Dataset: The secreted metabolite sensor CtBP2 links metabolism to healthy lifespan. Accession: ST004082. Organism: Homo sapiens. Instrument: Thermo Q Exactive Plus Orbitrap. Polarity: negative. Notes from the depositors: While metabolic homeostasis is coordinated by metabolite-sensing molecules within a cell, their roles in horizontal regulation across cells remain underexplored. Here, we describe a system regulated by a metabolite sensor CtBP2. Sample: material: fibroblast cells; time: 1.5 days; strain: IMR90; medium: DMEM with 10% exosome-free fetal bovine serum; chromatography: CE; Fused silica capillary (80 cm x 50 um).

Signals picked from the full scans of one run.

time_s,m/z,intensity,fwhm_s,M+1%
316,271.103,7.8e3,5,-
316,300.130,3.5e5,5,10
316,124.007,3.0e5,2,-
316,361.135,2.3e4,3,15
316,163.061,2.2e4,5,-
316,298.114,1.6e4,3,-
316,239.077,1.3e4,3,-
316,359.119,7.0e3,4,-
316,277.033,6.0e3,5,-
317,306.086,8.2e4,4,-
317,377.025,5.5e4,18,-
317,120.055,8.9e3,6,-
317,259.091,8.3e3,4,-
317,238.010,7.2e3,4,-
317,267.073,7.2e3,7,-
317,119.035,4.8e3,3,-
317,322.111,4.8e3,4,-
317,216.028,1.3e5,5,5
317,237.109,2.1e4,4,-
317,279.052,1.0e4,8,-
317,275.065,4.8e3,4,-
318,74.025,8.1e4,2,-
318,126.003,2.2e4,3,-
318,94.980,1.6e4,7,-
318,502.040,6.4e3,13,-
318,404.063,5.0e3,11,-
319,116.983,1.1e5,7,4
319,79.957,3.1e4,4,-
319,292.923,2.4e4,9,-
319,75.561,1.4e4,5,-
319,515.914,1.0e4,6,-
319,307.114,6.5e3,8,-
319,186.965,5.3e4,6,-
319,542.952,1.5e4,10,-
319,176.936,1.0e4,4,-
319,640.929,7.9e3,4,-
319,555.994,6.3e3,5,-
320,78.959,2.2e5,2,-
320,163.061,1.2e4,10,-
321,126.003,4.0e4,3,-
321,214.002,1.5e4,10,-
321,243.966,5.8e3,11,-
321,529.077,9.3e3,8,-
321,308.082,4.9e3,12,-
322,79.957,4.9e4,3,-
322,113.036,8.7e3,5,-
322,125.007,7.6e3,9,-
323,472.013,4.7e4,7,7
323,499.051,1.4e4,6,-
323,374.036,6.6e3,7,-
323,722.042,6.1e3,5,-
323,249.022,1.2e5,7,5
323,597.028,2.1e4,6,11
323,307.089,1.1e4,12,-
323,556.115,8.8e3,6,-
324,79.957,5.5e4,5,-
324,346.998,3.7e4,9,-
324,229.023,3.2e4,7,-
324,667.967,1.3e4,9,-
324,695.004,1.3e4,7,-
324,821.580,4.9e3,5,-
324,300.181,1.5e4,9,17
324,256.061,9.9e3,7,-
325,306.086,1.2e5,9,-
325,313.125,3.0e4,12,13
325,75.561,1.2e4,2,-
325,431.101,9.1e3,8,-
325,271.004,8.1e3,7,-
325,361.135,7.0e3,7,-
325,985.899,4.9e3,4,-
325,105.019,4.9e3,6,-
326,125.011,2.2e4,6,-
326,131.046,2.7e5,8,5
326,221.984,1.4e5,11,2
326,126.003,4.8e4,6,3
326,444.975,3.8e4,9,-
326,569.990,2.4e4,7,8
326,436.994,8.2e3,5,-
326,124.005,8.2e3,5,-
326,792.982,5.9e3,8,-
327,319.961,2.4e4,11,-
327,417.938,1.9e4,12,-
327,114.020,1.1e4,8,-
327,124.010,5.2e3,2,-
327,229.023,6.0e4,3,4
327,113.036,1.9e4,5,-
327,515.915,9.7e3,3,-
328,116.983,8.6e4,13,-
328,75.561,1.6e4,3,-
328,78.959,3.4e5,3,-
328,94.981,3.5e4,9,-
328,377.025,3.3e4,11,-
328,221.060,2.9e4,3,-
329,108.996,2.6e4,12,-
329,76.970,1.4e4,12,-
330,176.936,2.0e4,4,-
330,88.988,1.3e5,7,-
330,108.996,3.0e4,3,-
330,610.799,1.0e4,6,13
330,754.360,6.5e3,3,70
